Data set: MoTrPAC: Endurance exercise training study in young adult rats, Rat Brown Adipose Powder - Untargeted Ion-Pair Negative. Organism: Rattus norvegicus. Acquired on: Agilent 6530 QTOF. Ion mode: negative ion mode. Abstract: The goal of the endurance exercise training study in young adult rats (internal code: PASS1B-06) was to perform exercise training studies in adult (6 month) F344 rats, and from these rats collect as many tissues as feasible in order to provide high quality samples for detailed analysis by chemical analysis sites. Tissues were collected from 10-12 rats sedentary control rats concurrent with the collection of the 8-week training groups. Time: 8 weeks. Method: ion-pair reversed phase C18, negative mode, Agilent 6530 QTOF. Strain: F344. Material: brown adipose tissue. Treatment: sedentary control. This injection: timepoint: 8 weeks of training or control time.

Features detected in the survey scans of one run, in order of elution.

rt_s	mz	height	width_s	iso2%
916	707.211	5.0e3	4	-
916	482.334	3.4e3	6	-
916	792.188	2.8e3	4	-
916	526.459	2.3e3	5	-
917	728.280	6.9e3	10	-
917	528.311	6.3e3	5	-
917	1117.566	4.8e3	5	-
917	515.276	4.4e3	5	-
917	905.565	4.1e3	6	-
917	1019.651	3.4e3	4	-
917	362.194	3.0e3	5	-
917	1075.690	2.9e3	4	-
917	521.310	2.4e3	8	-
918	1032.588	1.1e4	6	15
918	534.282	1.0e4	6	-
918	772.550	9.7e3	5	-
918	820.516	4.1e3	9	-
918	601.363	3.8e3	4	-
918	689.414	3.5e3	5	-
918	645.389	3.5e3	5	-
918	385.271	2.5e3	6	-
918	733.441	2.4e3	5	-
919	540.331	1.0e4	6	-
919	1134.657	9.3e3	5	21
919	309.205	7.9e3	5	-
919	1131.682	6.7e3	4	18
919	721.326	5.7e3	7	-
919	528.475	4.0e3	19	-
919	718.354	3.2e3	7	-
920	724.302	3.5e3	9	-
921	281.249	9.4e3	8	-
921	806.502	5.3e3	9	31
921	904.567	5.2e3	5	-
921	950.386	4.8e3	6	24
921	353.217	4.7e3	7	-
921	1045.665	3.8e3	6	-
921	494.214	3.0e3	6	-
921	568.350	2.7e3	6	-
922	1004.337	1.2e4	8	22
922	550.335	1.1e4	6	-
922	982.209	9.0e3	5	-
922	381.247	5.5e3	11	-
922	1067.185	5.4e3	4	-
922	413.291	5.1e3	5	-
922	572.318	4.2e3	7	-
922	608.356	3.4e3	7	-
923	405.223	2.8e3	5	-
924	979.576	1.1e4	5	19
924	1143.582	8.3e3	6	20
924	541.291	7.2e3	5	-
924	363.221	5.8e3	5	-
924	645.278	5.1e3	4	-
925	1084.619	1.2e4	5	20
925	818.204	1.1e4	7	14
925	903.181	7.1e3	7	-
925	1064.556	5.1e3	5	-
925	609.354	4.3e3	6	-
925	1075.693	3.1e3	6	-
925	1149.532	3.1e3	5	-
925	1052.336	2.6e3	9	-
926	1104.683	1.2e4	5	22
926	665.340	8.7e3	6	-
926	662.366	8.0e3	6	20
926	1163.646	6.6e3	7	26
926	1169.595	6.2e3	6	-
926	729.384	5.4e3	5	-
926	506.325	4.5e3	6	-
926	1189.661	4.4e3	5	-
926	498.247	4.1e3	6	-
926	613.287	3.6e3	6	-
926	729.426	3.2e3	6	-
927	435.252	5.9e3	7	-
927	988.160	4.3e3	8	-
927	774.565	4.1e3	4	-
927	1073.136	3.5e3	7	-
927	436.278	2.9e3	5	-
927	630.376	2.9e3	7	-
927	832.516	2.4e3	6	-
928	923.247	1.1e4	6	12
928	1008.224	6.2e3	7	15
928	335.221	4.9e3	7	-
928	1093.202	4.8e3	6	-
928	633.353	4.3e3	9	-
928	1178.178	3.5e3	5	-
928	1152.162	3.4e3	5	-
928	457.401	3.2e3	6	-
928	543.448	3.1e3	4	-
928	492.314	2.3e3	6	-
929	338.195	5.1e3	7	-
929	826.788	4.6e3	7	-
929	821.434	4.4e3	5	-
929	848.581	3.9e3	4	-
929	911.766	3.0e3	4	-
930	511.305	4.0e3	6	-
930	572.337	3.0e3	4	-
931	1094.652	9.8e3	6	20
931	1120.668	6.5e3	5	20
931	1179.629	4.5e3	6	-
931	514.242	3.0e3	5	-
931	444.308	2.5e3	4	-
